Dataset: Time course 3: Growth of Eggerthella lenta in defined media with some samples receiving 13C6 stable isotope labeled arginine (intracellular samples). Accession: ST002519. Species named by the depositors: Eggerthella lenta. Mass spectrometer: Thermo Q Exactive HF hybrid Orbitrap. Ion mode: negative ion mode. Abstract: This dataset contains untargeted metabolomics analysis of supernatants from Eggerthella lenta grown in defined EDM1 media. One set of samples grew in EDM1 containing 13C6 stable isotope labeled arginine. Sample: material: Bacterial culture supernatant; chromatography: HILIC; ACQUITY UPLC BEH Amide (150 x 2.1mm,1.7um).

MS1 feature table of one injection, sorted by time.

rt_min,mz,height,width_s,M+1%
6.98,337.888,1.8e4,40,-
6.98,158.939,1.7e4,16,-
6.98,162.843,1.4e4,10,-
6.98,189.858,1.4e4,6,-
6.98,273.884,1.3e4,16,-
6.98,328.831,1.2e4,12,-
6.98,315.938,1.1e4,18,-
6.99,216.881,4.4e4,25,-
6.99,138.860,1.6e4,12,-
6.99,163.913,1.6e4,16,-
6.99,173.968,1.5e4,25,-
6.99,115.570,1.5e4,37,-
6.99,221.914,1.2e4,13,-
6.99,222.842,9.9e3,12,-
6.99,356.831,8.3e3,4,-
6.99,198.874,7.8e3,6,-
6.99,78.959,7.4e3,6,-
7.01,281.950,1.8e4,22,-
7.01,191.932,1.8e4,4,-
7.01,188.942,1.7e4,15,-
7.01,392.837,1.3e4,12,-
7.02,161.885,1.2e4,15,-
7.03,289.886,3.8e4,43,-
7.03,221.875,2.2e4,33,-
7.03,376.813,1.3e4,15,-
7.03,211.915,1.2e4,29,-
7.03,186.865,1.2e4,12,-
7.03,105.020,1.1e4,4,-
7.03,323.834,1.1e4,11,-
7.03,89.926,9.0e3,22,-
7.04,202.929,6.4e4,29,-
7.04,194.924,5.3e4,50,-
7.04,372.808,5.0e4,32,-
7.04,128.009,1.8e4,19,-
7.04,175.909,1.6e4,25,-
7.04,195.855,1.3e4,10,-
7.04,82.972,1.1e4,15,-
7.04,323.867,9.9e3,9,-
7.05,243.899,7.1e4,37,-
7.05,144.917,5.2e4,18,-
7.05,97.931,3.7e4,36,-
7.05,338.860,3.3e4,30,-
7.05,226.909,3.1e4,36,-
7.05,209.919,3.0e4,16,-
7.05,172.978,2.0e4,11,-
7.05,127.942,1.8e4,5,-
7.05,342.836,1.5e4,4,-
7.05,147.947,1.4e4,22,-
7.05,233.936,1.3e4,18,-
7.05,173.884,1.2e4,17,-
7.05,98.941,1.2e4,5,-
7.05,325.884,1.2e4,11,-
7.05,148.910,1.2e4,7,-
7.05,159.893,1.0e4,5,-
7.05,385.873,9.8e3,7,-
7.05,217.874,7.0e3,4,-
7.07,336.891,2.8e4,41,-
7.07,162.914,2.0e4,44,-
7.07,116.273,1.7e4,36,-
7.07,236.930,1.4e4,38,-
7.07,484.791,1.3e4,12,-
7.07,368.858,1.2e4,6,-
7.07,145.416,1.2e4,13,-
7.07,197.857,1.1e4,13,-
7.07,98.949,1.1e4,9,-
7.07,147.940,9.4e3,7,-
7.07,131.091,9.3e3,9,-
7.07,92.920,9.0e3,6,-
7.08,115.917,5.7e4,4,-
7.08,144.918,4.1e4,13,-
7.08,113.928,1.2e4,11,-
7.08,242.873,1.2e4,12,-
7.08,74.025,1.1e4,18,-
7.09,307.897,1.9e4,43,-
7.09,186.077,7.4e3,6,-
7.10,141.031,1.2e4,12,-
7.10,150.935,8.7e3,5,-
7.11,117.932,1.1e4,7,-
7.11,115.911,9.9e3,8,-
7.11,240.903,8.1e3,3,-
7.13,319.857,8.5e3,5,-
7.13,190.880,7.4e3,5,-
7.14,90.934,4.0e4,28,-
7.14,116.945,1.6e4,17,-
7.14,136.895,1.4e4,7,-
7.14,293.176,1.1e4,9,-
7.14,184.890,7.4e3,4,-
7.15,206.906,3.2e4,27,-
7.15,101.915,1.6e4,20,-
7.15,361.817,1.6e4,17,-
7.15,84.009,1.6e4,28,-
7.15,101.936,1.5e4,35,-
7.15,201.958,1.3e4,10,-
7.15,114.056,1.2e4,10,-
7.15,389.811,1.2e4,16,-
7.15,128.072,1.2e4,5,-
7.15,189.889,1.1e4,5,-
7.16,115.916,6.6e4,11,-
7.16,115.912,2.7e4,8,-
7.16,128.009,1.8e4,11,-
